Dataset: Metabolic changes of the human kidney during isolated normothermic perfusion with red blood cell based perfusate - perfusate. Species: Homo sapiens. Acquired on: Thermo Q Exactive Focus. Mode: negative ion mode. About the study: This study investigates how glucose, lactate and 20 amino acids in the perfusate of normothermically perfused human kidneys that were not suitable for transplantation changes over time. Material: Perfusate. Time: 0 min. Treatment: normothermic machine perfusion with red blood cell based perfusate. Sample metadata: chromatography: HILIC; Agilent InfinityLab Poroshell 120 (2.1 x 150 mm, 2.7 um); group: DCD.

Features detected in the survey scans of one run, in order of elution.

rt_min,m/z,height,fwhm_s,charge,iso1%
2.02,338.961,1.5e5,3,-,-
2.02,404.014,1.2e5,10,-,-
2.02,326.048,1.0e5,6,-,-
2.02,437.972,1.0e5,4,-,-
2.02,248.080,8.7e4,2,-,-
2.02,145.050,7.1e4,2,-,-
2.02,110.899,7.0e4,8,-,-
2.02,229.058,6.9e4,3,-,-
2.02,354.992,6.0e4,2,-,-
2.02,238.343,5.9e4,2,-,-
2.02,173.082,5.9e4,2,-,-
2.02,333.220,5.3e4,2,-,-
2.02,202.960,5.2e4,4,-,-
2.02,251.945,5.2e4,4,-,-
2.02,299.222,4.6e4,2,-,-
2.02,228.963,4.4e4,5,-,-
2.02,231.921,4.1e4,6,-,-
2.02,279.960,3.9e4,3,-,-
2.02,221.970,3.9e4,5,-,-
2.02,368.002,3.8e4,2,-,-
2.02,150.886,1.9e5,14,-,-
2.02,108.902,1.0e5,11,-,-
2.02,89.969,8.1e4,2,-,-
2.02,154.881,7.9e4,5,-,-
2.02,208.845,6.1e4,6,-,-
2.02,176.961,5.8e4,9,-,-
2.02,280.937,5.7e4,5,-,-
2.02,74.940,4.6e4,4,-,-
2.02,317.890,4.0e4,2,-,-
2.03,297.243,2.6e5,4,-,-
2.03,118.001,1.8e5,8,-,-
2.03,185.154,1.6e5,4,-,-
2.03,439.969,1.1e5,3,-,-
2.03,200.931,8.4e4,2,-,-
2.03,123.949,7.7e4,3,-,-
2.03,254.997,6.3e4,11,-,-
2.03,201.983,4.5e4,3,-,-
2.03,226.965,4.4e4,4,-,-
2.03,235.120,3.8e4,2,-,-
2.04,116.004,2.5e5,12,-,-
2.04,95.025,1.6e5,3,-,-
2.04,169.007,1.2e5,3,-,-
2.04,172.088,1.1e5,23,-,-
2.04,269.212,1.0e5,5,-,-
2.04,222.010,8.5e4,4,-,-
2.04,266.187,2.2e5,12,-,-
2.04,313.238,8.5e4,4,-,-
2.04,299.259,7.7e4,3,-,-
2.05,294.181,1.8e5,5,-,-
2.05,205.159,1.7e5,22,-,-
2.05,189.140,1.5e5,8,-,-
2.05,329.152,1.2e5,4,-,-
2.05,305.198,1.2e5,5,-,-
2.05,123.902,1.2e5,21,-,-
2.05,161.108,1.5e5,14,-,-
2.05,211.095,1.5e5,4,-,-
2.05,301.238,1.4e5,6,-,-
2.05,136.878,1.2e5,7,-,-
2.05,193.108,1.1e5,4,-,-
2.05,169.834,1.0e5,25,-,-
2.05,271.228,1.0e5,4,-,-
2.05,71.013,9.3e4,5,-,-
2.05,495.405,7.6e4,3,-,-
2.05,241.084,7.6e4,3,-,-
2.06,125.097,1.7e5,3,-,-
2.06,331.918,1.2e5,13,-,-
2.06,311.222,1.1e5,4,-,-
2.06,242.176,1.0e5,26,-,-
2.06,577.482,7.6e4,2,-,-
2.06,595.493,2.5e5,5,-,-
2.06,138.875,2.1e5,5,-,-
2.06,316.889,1.7e5,17,-,-
2.06,153.868,1.2e5,2,-,-
2.06,135.093,1.1e5,3,-,-
2.06,447.347,8.1e4,3,-,-
2.06,449.362,8.0e4,6,-,-
2.06,243.032,7.9e4,4,-,-
2.06,116.010,4.9e4,2,-,-
2.07,277.202,1.8e5,3,-,-
2.07,329.922,1.1e5,10,-,-
2.07,119.061,9.7e4,50,-,-
2.07,213.149,8.5e4,5,-,-
2.07,244.155,7.7e4,5,-,-
2.07,268.801,8.5e4,8,-,-
2.07,319.152,7.6e4,5,-,-
2.08,425.363,9.8e4,7,-,-
2.08,270.797,6.9e4,3,-,-
2.08,241.084,5.4e4,3,-,-
2.09,439.969,9.6e4,2,-,-
2.09,577.482,6.0e4,3,-,-
2.09,258.921,5.9e4,3,-,-
2.09,329.232,9.7e4,5,-,-
2.09,266.803,7.0e4,2,-,-
2.10,332.915,2.1e5,12,-,-
2.10,593.477,1.3e5,4,1,35
2.10,237.916,1.3e5,22,-,-
2.10,348.095,5.2e4,4,-,-
2.10,192.911,1.8e5,14,-,-
2.10,196.903,1.4e5,13,-,-
2.10,151.040,1.3e5,7,-,-
2.10,157.087,1.2e5,54,-,-
2.10,219.175,1.1e5,16,-,-
2.10,224.007,9.2e4,8,-,-
2.10,194.093,5.9e4,6,-,-
2.11,96.986,8.8e4,29,-,-
2.11,315.893,5.1e4,3,-,-
2.11,447.133,3.5e4,2,-,-
2.11,171.831,5.6e4,19,-,-
2.11,279.960,4.0e4,37,-,-
2.12,162.933,4.4e4,3,-,-
2.12,125.899,3.8e4,4,-,-
2.13,141.092,4.8e4,5,-,-
2.13,227.129,3.7e4,16,-,-
2.13,233.799,3.0e4,2,-,-
2.14,208.845,3.5e4,9,-,-
2.14,201.113,3.2e4,5,-,-
2.14,177.860,1.0e5,94,-,-
2.14,142.020,8.4e4,39,-,-
2.14,234.976,3.7e4,15,-,-
2.14,165.092,3.3e4,3,-,-
2.15,101.061,2.2e5,15,-,-
2.15,183.934,3.7e4,27,-,-
2.15,151.061,2.9e4,2,-,-
2.16,174.861,9.1e4,94,-,-
2.17,156.998,5.5e4,39,-,-
2.18,178.859,9.7e4,93,-,-
2.18,182.861,6.1e4,92,-,-
2.18,143.072,5.4e4,4,-,-
2.19,239.913,8.0e4,43,-,-
2.20,167.837,5.3e4,13,-,-
2.20,125.900,3.3e4,13,-,-
2.20,201.983,3.1e4,16,-,-
2.20,203.946,3.0e4,34,-,-
2.22,176.859,7.2e4,93,-,-
2.23,162.934,4.6e4,36,-,-
2.24,180.859,1.4e5,94,-,-
2.24,204.942,4.9e4,35,-,-
2.25,143.154,9.3e4,6,-,-
2.25,143.063,9.0e4,2,-,-
2.27,143.061,8.0e4,2,-,-
2.27,116.080,4.0e4,15,-,-
2.28,161.935,2.2e5,54,-,-
2.28,136.863,1.8e5,79,-,-
2.31,229.020,5.7e4,16,-,-
2.32,168.999,1.4e5,16,-,-
2.32,206.973,3.4e4,12,-,-
2.32,280.974,3.2e4,14,-,-
2.32,204.976,7.4e4,13,-,-
2.39,143.061,4.3e4,9,-,-
2.43,143.062,4.9e4,5,-,-
2.52,325.055,5.3e4,44,-,-
2.52,143.155,3.7e4,7,-,-
2.62,272.883,3.3e4,55,-,-
2.62,278.153,2.9e4,19,-,-
2.65,132.954,1.3e5,137,-,-
2.68,152.048,2.9e4,67,-,-
2.88,88.012,4.3e4,38,-,-
2.90,837.335,2.9e4,13,-,-
2.91,236.096,3.5e4,73,-,-
2.94,243.062,6.4e4,24,-,-
2.95,281.036,1.9e5,23,-,-
2.95,151.061,1.1e5,31,-,-
2.95,182.856,4.4e4,93,-,-
2.96,232.987,3.2e4,12,-,-
2.97,230.990,7.4e4,19,-,-
2.99,216.961,4.1e4,21,-,-
3.01,87.045,9.4e4,174,-,-
3.02,280.042,5.6e4,22,-,-
3.03,325.055,5.5e4,65,-,-
3.09,122.033,3.0e4,28,-,-
3.11,257.939,1.4e5,127,-,-
3.11,131.071,8.7e4,91,-,-
3.11,291.209,4.7e4,51,-,-
3.14,165.837,2.7e5,99,-,-
3.14,163.840,2.5e5,99,-,-
3.14,210.931,2.1e5,61,-,-
3.19,92.025,9.5e4,27,-,-
3.19,945.002,3.4e4,5,1,56
3.19,172.005,3.1e4,22,-,-
3.22,279.011,5.3e4,25,-,-
3.23,222.010,6.6e4,50,-,-
3.23,324.944,4.2e4,48,-,-
3.23,332.478,3.3e4,13,-,-
3.23,461.990,3.3e4,18,-,-
3.24,382.485,2.9e4,13,-,-
3.24,209.934,5.6e4,55,-,-
3.25,136.028,9.0e4,27,-,-
3.25,277.014,5.7e4,26,-,-
3.29,174.008,4.2e4,27,-,-
3.29,136.898,5.8e4,4,-,-
3.30,311.912,3.9e4,19,-,-
3.31,96.987,3.9e4,4,-,-
3.32,497.658,3.2e4,15,-,-
3.32,198.934,7.3e4,89,-,-
3.35,301.982,1.2e5,31,-,-
3.35,836.669,4.2e4,14,-,-
3.35,463.987,3.5e4,13,-,-
3.35,276.931,1.0e5,45,-,-
3.35,464.986,1.0e5,29,-,-
3.35,250.976,8.6e4,33,-,-
